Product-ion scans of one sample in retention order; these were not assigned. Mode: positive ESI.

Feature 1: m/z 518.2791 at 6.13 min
395.223|191;
413.238|381;
431.242|398;
449.255|336;
450.257|153;
467.267|524;
468.264|138;
495.265|999;
496.268|175;
516.380|145

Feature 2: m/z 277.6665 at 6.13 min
109.099|639;
116.030|463;
170.076|301;
215.110|301;
216.127|375;
225.128|779;
237.143|999;
238.089|301;
266.158|411;
271.122|367

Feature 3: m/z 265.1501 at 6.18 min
133.111|583;
150.071|404;
190.048|440;
224.123|999;
225.130|416;
231.009|416;
233.089|452;
233.132|738;
245.137|773;
254.140|904

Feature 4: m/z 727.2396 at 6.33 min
147.042|999;
167.070|206;
181.050|182;
245.076|583;
371.117|364;
399.144|546;
400.146|216;
563.193|745;
564.191|299;
724.431|223

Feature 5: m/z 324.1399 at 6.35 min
86.099|131;
140.113|119;
155.031|500;
171.114|115;
213.043|131;
249.172|123;
255.149|127;
277.137|234;
293.085|131;
324.141|999

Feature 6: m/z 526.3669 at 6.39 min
142.026|999;
145.098|125;
159.117|81;
257.220|84;
299.056|94;
367.335|294;
368.338|119;
385.348|158;
508.269|74;
523.291|81

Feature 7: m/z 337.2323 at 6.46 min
162.020|155;
174.089|155;
185.949|159;
207.179|146;
209.156|155;
217.161|155;
296.046|167;
318.148|167;
335.222|405;
337.235|999

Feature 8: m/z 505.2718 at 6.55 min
95.087|112;
105.070|103;
117.071|182;
144.010|120;
162.020|476;
163.147|102;
179.046|505;
503.248|107;
503.377|262;
505.268|999

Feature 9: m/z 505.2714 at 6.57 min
129.070|125;
131.085|147;
133.100|119;
145.098|142;
162.021|405;
171.116|132;
179.049|537;
183.117|184;
503.357|171;
505.272|999

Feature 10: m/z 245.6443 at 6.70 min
81.070|999;
109.098|490;
169.069|355;
180.079|384;
197.090|480;
216.126|394;
217.044|336;
234.137|739;
237.141|461;
243.144|836

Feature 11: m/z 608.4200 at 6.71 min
357.277|999;
358.281|218;
395.224|140;
413.237|210;
431.243|269;
447.240|94;
449.256|419;
450.256|134;
467.265|154;
608.420|768

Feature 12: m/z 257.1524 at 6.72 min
107.085|218;
109.101|114;
184.095|125;
216.124|267;
225.132|999;
233.132|119;
234.139|519;
237.141|197;
243.143|162;
246.146|371

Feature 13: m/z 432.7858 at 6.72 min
357.278|999;
358.281|265;
403.271|181;
403.769|187;
412.272|968;
412.775|302;
413.237|539;
421.275|701;
421.779|436;
431.246|628

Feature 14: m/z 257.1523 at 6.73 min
147.118|132;
184.092|140;
216.126|236;
225.132|853;
233.128|416;
234.136|999;
237.141|424;
243.138|407;
246.149|658;
255.152|190

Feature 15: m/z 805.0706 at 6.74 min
357.277|329;
358.281|115;
413.265|376;
414.269|95;
415.280|999;
416.286|232;
433.290|111;
608.421|235;
608.924|184;
609.425|88

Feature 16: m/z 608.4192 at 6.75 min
357.279|999;
358.280|304;
395.225|130;
413.236|198;
431.246|354;
432.251|139;
447.240|86;
449.255|402;
467.265|211;
608.421|961

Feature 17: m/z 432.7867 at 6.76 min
357.278|999;
358.281|255;
403.270|215;
403.773|167;
412.270|766;
412.777|402;
413.234|585;
421.279|765;
421.782|275;
431.245|836

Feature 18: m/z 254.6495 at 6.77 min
133.103|200;
184.091|297;
199.059|135;
203.058|156;
224.124|120;
225.132|999;
233.132|256;
234.135|855;
237.070|126;
243.143|470

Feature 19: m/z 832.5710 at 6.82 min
299.257|999;
300.259|291;
357.276|67;
422.270|46;
437.194|887;
437.261|50;
438.196|274;
440.277|988;
441.279|208;
442.284|66

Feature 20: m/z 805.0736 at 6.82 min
329.242|74;
357.279|257;
410.263|110;
413.267|307;
414.268|78;
415.281|999;
416.283|242;
433.290|140;
608.424|147;
608.924|119

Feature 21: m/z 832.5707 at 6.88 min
268.262|34;
299.257|323;
300.260|61;
379.225|31;
422.269|70;
437.192|70;
438.195|21;
440.275|999;
441.279|179;
442.278|30

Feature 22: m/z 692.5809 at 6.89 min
252.268|63;
264.268|40;
282.278|962;
283.280|143;
300.288|999;
301.291|121

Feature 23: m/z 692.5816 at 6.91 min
109.099|59;
123.060|57;
211.200|49;
252.269|83;
264.267|48;
282.277|999;
283.278|183;
300.287|578;
301.293|227;
690.456|48

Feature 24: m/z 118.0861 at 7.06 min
85.292|160;
118.085|999

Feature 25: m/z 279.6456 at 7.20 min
83.089|551;
83.881|474;
104.110|577;
136.929|448;
167.003|397;
167.023|577;
184.068|563;
192.956|999;
211.035|397;
273.262|589

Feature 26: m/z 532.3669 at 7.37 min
83.087|49;
137.132|66;
200.085|65;
201.067|124;
202.018|50;
203.065|50;
479.263|66;
529.360|74;
530.338|91;
532.365|999

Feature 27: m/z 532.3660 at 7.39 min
81.071|89;
201.065|119;
244.094|44;
260.115|72;
313.274|71;
388.287|52;
529.297|50;
529.343|52;
530.358|65;
532.369|999

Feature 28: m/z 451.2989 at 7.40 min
162.022|46;
179.048|143;
216.062|59;
282.277|126;
313.272|999;
314.276|116;
393.240|75;
436.282|228;
437.282|47;
451.293|45

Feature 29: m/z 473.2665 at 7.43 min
136.932|129;
154.940|96;
299.257|83;
313.274|191;
314.272|79;
353.277|73;
431.195|90;
433.231|999;
449.196|79;
473.269|265

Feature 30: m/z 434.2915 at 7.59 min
93.069|112;
106.048|125;
134.030|127;
145.064|131;
159.116|139;
179.036|219;
210.079|214;
299.257|310;
415.321|148;
434.291|999

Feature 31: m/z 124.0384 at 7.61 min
113.966|42;
124.039|999

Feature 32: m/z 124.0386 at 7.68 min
107.062|119;
124.039|999

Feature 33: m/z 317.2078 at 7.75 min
81.074|149;
133.106|129;
163.196|149;
189.072|164;
203.114|159;
213.039|149;
264.142|154;
287.191|139;
315.298|194;
317.205|999

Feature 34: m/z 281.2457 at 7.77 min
104.109|556;
118.921|799;
136.932|928;
149.031|514;
228.982|785;
241.160|556;
246.990|999;
260.171|528;
263.239|828;
269.160|999

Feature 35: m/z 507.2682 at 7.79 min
95.085|59;
133.103|62;
184.077|83;
195.000|109;
313.272|154;
415.222|79;
504.311|72;
504.350|89;
505.337|140;
507.271|999

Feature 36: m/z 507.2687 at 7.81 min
176.992|103;
184.071|163;
194.999|143;
313.274|347;
314.266|82;
336.283|85;
423.301|90;
504.340|152;
505.337|88;
507.271|999

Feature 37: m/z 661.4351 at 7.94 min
156.048|33;
213.969|31;
229.154|999;
230.157|87;
339.289|102;
340.290|50;
389.180|65;
391.172|34;
659.413|27;
661.437|335

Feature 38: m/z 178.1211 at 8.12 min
91.054|100;
95.084|90;
103.052|52;
119.046|165;
120.079|69;
132.001|96;
132.138|110;
149.000|52;
158.959|79;
178.119|999

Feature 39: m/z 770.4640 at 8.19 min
145.060|249;
163.083|130;
459.314|137;
520.384|128;
623.408|556;
624.410|154;
752.448|596;
753.470|194;
754.438|207;
770.462|999

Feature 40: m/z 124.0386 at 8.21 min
115.963|83;
124.038|999

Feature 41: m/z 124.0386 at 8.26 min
79.055|105;
124.039|999

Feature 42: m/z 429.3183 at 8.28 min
115.038|42;
136.930|43;
149.093|144;
166.086|41;
304.163|42;
411.325|37;
426.364|109;
427.244|59;
427.359|316;
429.317|999

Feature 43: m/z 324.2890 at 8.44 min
95.085|99;
149.137|89;
163.149|105;
165.165|97;
225.181|85;
265.252|121;
292.147|81;
304.180|105;
322.236|155;
324.291|999

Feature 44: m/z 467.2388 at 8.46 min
149.097|96;
155.013|129;
223.165|110;
395.014|59;
405.729|72;
447.326|62;
447.384|62;
464.309|78;
464.350|59;
467.239|999

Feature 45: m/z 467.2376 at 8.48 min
149.097|78;
173.009|86;
204.051|72;
239.237|95;
283.171|82;
327.688|101;
447.350|124;
449.311|93;
465.241|78;
467.239|999

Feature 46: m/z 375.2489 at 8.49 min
131.005|100;
163.104|73;
241.186|79;
247.136|100;
257.228|73;
344.212|82;
355.261|88;
355.296|97;
357.142|100;
375.247|999

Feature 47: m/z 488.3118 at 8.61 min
176.985|120;
232.120|83;
259.114|79;
313.270|99;
427.259|77;
445.265|388;
445.344|77;
485.294|90;
485.317|99;
488.316|999

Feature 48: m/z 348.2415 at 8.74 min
114.063|82;
135.113|100;
230.136|176;
239.230|76;
257.107|80;
264.131|78;
311.193|268;
329.206|233;
346.341|100;
348.243|999

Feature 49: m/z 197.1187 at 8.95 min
83.088|197;
95.087|424;
112.994|177;
131.001|737;
132.007|161;
137.137|177;
149.011|999;
163.150|187;
167.020|555;
197.119|298

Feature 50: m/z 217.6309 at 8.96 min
97.104|125;
109.102|177;
123.114|123;
131.000|635;
148.994|111;
149.012|305;
167.023|342;
197.120|681;
206.122|999;
215.135|113

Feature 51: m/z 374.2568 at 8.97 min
95.084|82;
112.030|135;
131.003|88;
135.112|82;
149.011|286;
243.145|99;
263.245|133;
319.194|94;
337.205|306;
374.257|999

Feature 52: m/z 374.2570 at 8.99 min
81.072|87;
131.001|181;
149.013|87;
150.066|105;
158.104|129;
206.031|97;
271.167|145;
319.197|181;
337.201|208;
374.258|999

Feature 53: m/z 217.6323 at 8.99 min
81.072|189;
95.088|151;
131.001|420;
137.129|167;
149.011|862;
192.120|387;
197.119|379;
204.133|129;
206.125|999;
207.126|151

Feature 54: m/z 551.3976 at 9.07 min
131.001|37;
149.013|37;
197.121|57;
206.124|57;
319.195|53;
337.203|184;
374.256|999;
374.758|484;
375.260|127;
551.396|159

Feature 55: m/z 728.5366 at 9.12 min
197.120|35;
337.203|111;
374.257|364;
374.759|174;
375.262|45;
377.264|999;
378.269|141;
551.396|220;
551.899|132;
552.399|81

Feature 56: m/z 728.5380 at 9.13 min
319.194|32;
337.204|97;
374.257|413;
374.758|195;
375.257|24;
377.264|999;
378.268|194;
551.396|195;
551.901|162;
552.398|47

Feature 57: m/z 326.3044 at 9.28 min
121.106|132;
130.976|118;
133.063|122;
155.110|196;
171.036|132;
192.068|122;
304.685|152;
307.267|137;
314.713|137;
326.308|999

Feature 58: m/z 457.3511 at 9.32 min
115.036|51;
129.056|40;
159.108|42;
185.092|42;
254.204|43;
404.153|46;
419.656|43;
438.329|42;
455.361|195;
457.349|999

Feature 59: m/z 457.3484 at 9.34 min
138.066|81;
184.078|93;
235.166|93;
313.193|81;
331.215|127;
361.290|98;
411.284|84;
438.339|81;
443.317|110;
457.347|999

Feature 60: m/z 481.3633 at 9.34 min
81.071|62;
89.056|64;
224.065|101;
367.212|68;
398.168|78;
463.370|95;
477.351|64;
478.366|64;
479.362|74;
481.366|999

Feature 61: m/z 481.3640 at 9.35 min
222.195|60;
223.059|127;
225.039|104;
291.279|57;
300.070|57;
339.258|61;
423.287|60;
425.334|79;
479.346|122;
481.363|999

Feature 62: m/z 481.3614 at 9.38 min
112.027|61;
191.111|100;
223.169|69;
225.042|75;
299.058|64;
447.307|73;
463.164|76;
479.282|75;
479.358|109;
481.365|999

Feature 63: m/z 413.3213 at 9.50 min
104.053|105;
135.117|117;
153.057|92;
245.906|92;
297.186|89;
313.203|278;
314.204|94;
331.214|244;
332.260|103;
413.323|999

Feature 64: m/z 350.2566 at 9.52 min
112.028|179;
131.003|111;
149.011|87;
223.044|121;
231.142|100;
240.149|107;
313.202|108;
313.275|78;
331.213|316;
350.258|999

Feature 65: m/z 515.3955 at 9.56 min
142.025|231;
223.045|75;
313.207|83;
331.215|146;
350.257|999;
350.760|442;
351.259|58;
387.237|64;
513.355|153;
515.401|230

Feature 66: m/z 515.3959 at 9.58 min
142.023|166;
231.140|191;
295.190|60;
313.201|117;
331.218|95;
350.257|999;
350.756|198;
387.241|67;
513.315|99;
513.345|154

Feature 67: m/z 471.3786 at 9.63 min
140.067|128;
202.065|38;
251.018|37;
251.046|154;
277.206|39;
307.105|201;
363.171|183;
419.234|106;
450.357|42;
471.379|999

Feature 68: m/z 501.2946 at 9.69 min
203.185|55;
223.046|53;
240.120|56;
350.747|108;
351.257|53;
498.366|58;
499.296|151;
499.336|222;
499.369|198;
501.294|999

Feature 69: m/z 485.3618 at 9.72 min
152.047|29;
197.079|66;
271.134|29;
321.274|160;
322.278|31;
358.825|27;
482.377|122;
483.316|73;
483.378|290;
485.359|999

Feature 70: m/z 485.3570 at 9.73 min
152.116|38;
237.146|38;
248.982|36;
306.309|36;
321.273|248;
359.373|56;
482.369|124;
483.299|61;
483.380|513;
485.360|999

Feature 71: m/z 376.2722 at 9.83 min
83.089|43;
131.000|45;
138.087|40;
149.013|35;
265.251|68;
321.209|102;
339.218|254;
357.227|58;
357.296|43;
376.273|999

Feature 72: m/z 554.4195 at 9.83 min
207.132|41;
244.150|76;
321.210|47;
339.221|268;
340.222|62;
357.232|110;
376.272|999;
376.774|425;
377.280|80;
554.417|233

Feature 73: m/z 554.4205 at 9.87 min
131.000|74;
135.121|46;
244.148|88;
321.206|91;
339.220|153;
376.225|46;
376.271|999;
376.774|488;
377.270|88;
554.425|252

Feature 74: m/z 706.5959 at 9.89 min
349.273|29;
350.301|999;
351.305|226;
379.281|406;
380.284|67

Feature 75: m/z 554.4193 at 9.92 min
159.099|51;
207.130|51;
244.150|67;
339.218|266;
357.233|57;
376.272|999;
376.773|436;
377.278|175;
378.266|80;
554.419|503

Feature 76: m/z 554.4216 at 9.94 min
112.028|92;
223.042|63;
244.153|194;
339.222|178;
340.226|79;
376.272|999;
376.772|543;
377.270|65;
395.247|90;
554.425|226

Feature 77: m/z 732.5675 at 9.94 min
376.275|127;
376.775|39;
379.281|999;
380.284|198;
554.415|27;
554.917|40

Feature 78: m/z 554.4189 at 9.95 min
121.099|120;
131.000|72;
159.100|95;
223.050|124;
244.150|240;
339.217|266;
376.273|999;
376.777|363;
395.227|113;
554.417|387

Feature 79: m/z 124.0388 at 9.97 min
97.993|72;
124.038|999

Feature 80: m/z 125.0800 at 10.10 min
80.051|306;
84.961|639;
96.045|333;
115.967|187;
125.082|999

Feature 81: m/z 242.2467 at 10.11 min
83.089|77;
146.088|85;
224.231|72;
238.921|51;
242.244|999

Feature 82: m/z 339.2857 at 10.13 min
112.116|84;
200.140|44;
207.148|64;
303.300|73;
320.217|71;
322.331|80;
329.262|62;
337.175|49;
337.268|306;
339.283|999

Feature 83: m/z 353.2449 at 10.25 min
99.964|88;
137.070|57;
140.981|52;
183.138|64;
305.245|52;
313.204|67;
334.277|81;
351.256|189;
351.283|239;
353.244|999

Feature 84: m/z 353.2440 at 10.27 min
77.007|87;
87.080|77;
113.066|87;
310.195|79;
311.259|94;
331.302|101;
351.224|292;
351.245|242;
351.285|628;
353.242|999

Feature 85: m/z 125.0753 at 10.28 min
83.059|293;
84.959|391;
102.970|195;
116.970|271;
125.076|999

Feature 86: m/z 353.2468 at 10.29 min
151.112|97;
162.138|87;
166.017|97;
176.984|97;
199.145|110;
286.213|144;
289.299|90;
331.212|117;
351.284|999;
353.250|214

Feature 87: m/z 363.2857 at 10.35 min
92.077|13;
190.993|10;
191.068|13;
200.998|13;
229.018|13;
229.139|10;
357.336|12;
358.259|13;
361.280|25;
363.285|999

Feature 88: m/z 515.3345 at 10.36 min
213.085|63;
237.166|62;
356.230|57;
462.271|79;
497.309|105;
512.335|57;
513.273|106;
513.346|384;
513.396|57;
515.339|999

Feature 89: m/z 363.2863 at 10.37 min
116.985|32;
200.142|51;
236.171|29;
262.172|29;
303.153|29;
312.169|27;
343.329|31;
361.229|35;
361.301|41;
363.287|999

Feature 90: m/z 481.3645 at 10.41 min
123.115|61;
140.069|95;
183.045|54;
443.396|95;
461.394|61;
467.345|108;
479.308|136;
479.353|76;
479.379|63;
481.362|999

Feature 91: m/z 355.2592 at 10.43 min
97.103|62;
133.104|38;
149.137|27;
179.179|37;
211.171|33;
273.875|31;
326.311|28;
331.310|29;
353.256|154;
355.260|999

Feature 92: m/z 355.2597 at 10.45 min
117.052|45;
203.028|32;
247.241|71;
269.172|40;
331.299|81;
349.895|40;
353.193|48;
353.253|206;
353.285|163;
355.259|999

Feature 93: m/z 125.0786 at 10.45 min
78.034|414;
85.050|585;
113.027|999

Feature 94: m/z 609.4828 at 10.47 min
184.073|62;
327.225|999;
328.228|229;
329.233|39;
606.387|69;
606.444|79;
606.482|37;
607.394|101;
607.457|44;
609.484|44

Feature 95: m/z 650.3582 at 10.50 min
138.056|92;
144.064|106;
213.127|88;
345.205|83;
365.097|108;
467.790|210;
468.789|79;
569.821|79;
647.441|108;
650.358|999

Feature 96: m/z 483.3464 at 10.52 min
191.103|59;
203.069|37;
329.244|21;
339.215|23;
465.328|28;
480.344|28;
480.389|23;
481.297|30;
481.361|297;
483.344|999

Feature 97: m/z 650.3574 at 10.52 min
144.066|92;
201.004|88;
204.086|108;
209.115|105;
365.306|90;
510.485|105;
647.447|227;
647.494|132;
648.453|137;
650.360|999

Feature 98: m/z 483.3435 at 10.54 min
135.063|46;
191.103|52;
359.249|48;
443.264|44;
480.328|47;
480.546|51;
481.293|55;
481.320|62;
481.366|406;
483.342|999

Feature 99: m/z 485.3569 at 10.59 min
148.999|45;
192.108|53;
213.088|41;
216.877|48;
233.092|42;
443.264|71;
482.361|115;
483.249|59;
483.343|807;
485.358|999

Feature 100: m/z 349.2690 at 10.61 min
124.076|148;
222.129|115;
232.093|86;
259.053|120;
276.133|167;
305.242|105;
312.091|100;
338.834|143;
347.152|153;
349.267|999

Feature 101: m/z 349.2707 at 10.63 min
81.071|73;
151.104|73;
159.089|86;
173.988|126;
245.122|90;
319.912|77;
334.170|53;
347.250|245;
349.268|999

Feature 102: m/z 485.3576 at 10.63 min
124.082|54;
127.076|58;
203.064|94;
216.114|58;
280.727|56;
388.128|65;
467.351|59;
482.381|112;
483.346|723;
485.357|999

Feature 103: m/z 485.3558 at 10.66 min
252.003|67;
313.275|83;
359.031|66;
360.251|62;
467.350|64;
482.302|64;
482.363|163;
483.282|66;
483.348|991;
485.356|999

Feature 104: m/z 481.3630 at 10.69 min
109.054|55;
240.169|70;
311.266|60;
421.100|75;
443.385|95;
479.265|57;
479.311|103;
479.351|145;
479.377|127;
481.366|999

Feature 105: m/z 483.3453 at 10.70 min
174.022|68;
189.035|64;
190.003|68;
203.063|110;
357.313|68;
443.256|77;
470.346|72;
475.211|66;
481.364|929;
483.345|999

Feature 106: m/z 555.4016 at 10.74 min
95.086|85;
167.110|78;
186.140|78;
193.083|52;
223.062|68;
371.111|83;
456.267|59;
553.324|83;
553.389|146;
555.402|999

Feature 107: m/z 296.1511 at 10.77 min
222.116|71;
223.124|47;
241.114|63;
243.122|56;
252.126|125;
256.262|999;
257.267|102;
264.074|53;
264.123|162;
282.137|42

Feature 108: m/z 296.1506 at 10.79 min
184.053|66;
223.119|154;
229.121|156;
241.120|145;
243.121|301;
250.127|71;
252.121|273;
256.264|999;
257.265|216;
264.123|347

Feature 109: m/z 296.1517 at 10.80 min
223.121|132;
229.127|142;
241.121|369;
242.129|96;
250.131|140;
252.127|196;
256.262|999;
257.266|152;
264.123|628;
296.153|227

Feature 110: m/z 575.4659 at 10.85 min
135.115|286;
159.116|256;
279.228|452;
443.310|251;
555.435|296;
557.453|788;
558.462|427;
559.465|367;
573.452|618;
575.472|999

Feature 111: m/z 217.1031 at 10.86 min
74.931|98;
95.080|129;
135.928|115;
149.013|70;
153.938|143;
169.947|73;
171.980|80;
188.076|91;
195.982|122;
217.105|999

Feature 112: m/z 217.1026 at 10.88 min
98.097|106;
135.055|148;
149.096|97;
174.955|55;
175.098|131;
176.956|68;
194.969|93;
198.143|127;
217.105|999

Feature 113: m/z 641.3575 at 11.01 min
137.072|171;
186.074|195;
272.966|176;
287.239|176;
521.254|190;
609.408|176;
623.466|300;
639.394|452;
639.464|552;
641.351|999

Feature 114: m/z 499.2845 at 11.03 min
91.055|32;
123.038|38;
202.082|51;
344.344|33;
427.330|49;
443.206|40;
455.293|35;
462.136|44;
497.341|51;
499.285|999

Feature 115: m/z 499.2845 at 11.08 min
171.131|22;
189.166|25;
202.097|42;
219.179|48;
422.844|24;
443.224|55;
477.247|21;
496.395|24;
497.363|39;
499.284|999

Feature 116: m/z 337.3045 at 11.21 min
97.093|95;
111.083|84;
125.127|140;
198.880|140;
243.064|95;
282.151|99;
298.306|232;
299.311|182;
335.158|99;
337.308|999

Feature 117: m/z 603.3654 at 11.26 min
149.135|26;
272.996|22;
279.225|22;
397.113|22;
565.378|21;
584.474|28;
600.465|132;
601.396|43;
601.475|131;
603.364|999

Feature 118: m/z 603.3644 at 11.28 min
165.092|30;
171.116|30;
293.215|35;
333.942|35;
559.501|30;
584.476|37;
600.384|45;
600.462|103;
601.468|106;
603.360|999

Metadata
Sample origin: Mus musculus
MS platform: maXis
Health: FVB, NASH driven HCC
Treatment: high-fat diet
Strain: C57Bl/6
Method: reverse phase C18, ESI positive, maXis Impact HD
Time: 5 months
Extract: ethanol-water (9:1)
Antibiotics: none
Material: feces
Title: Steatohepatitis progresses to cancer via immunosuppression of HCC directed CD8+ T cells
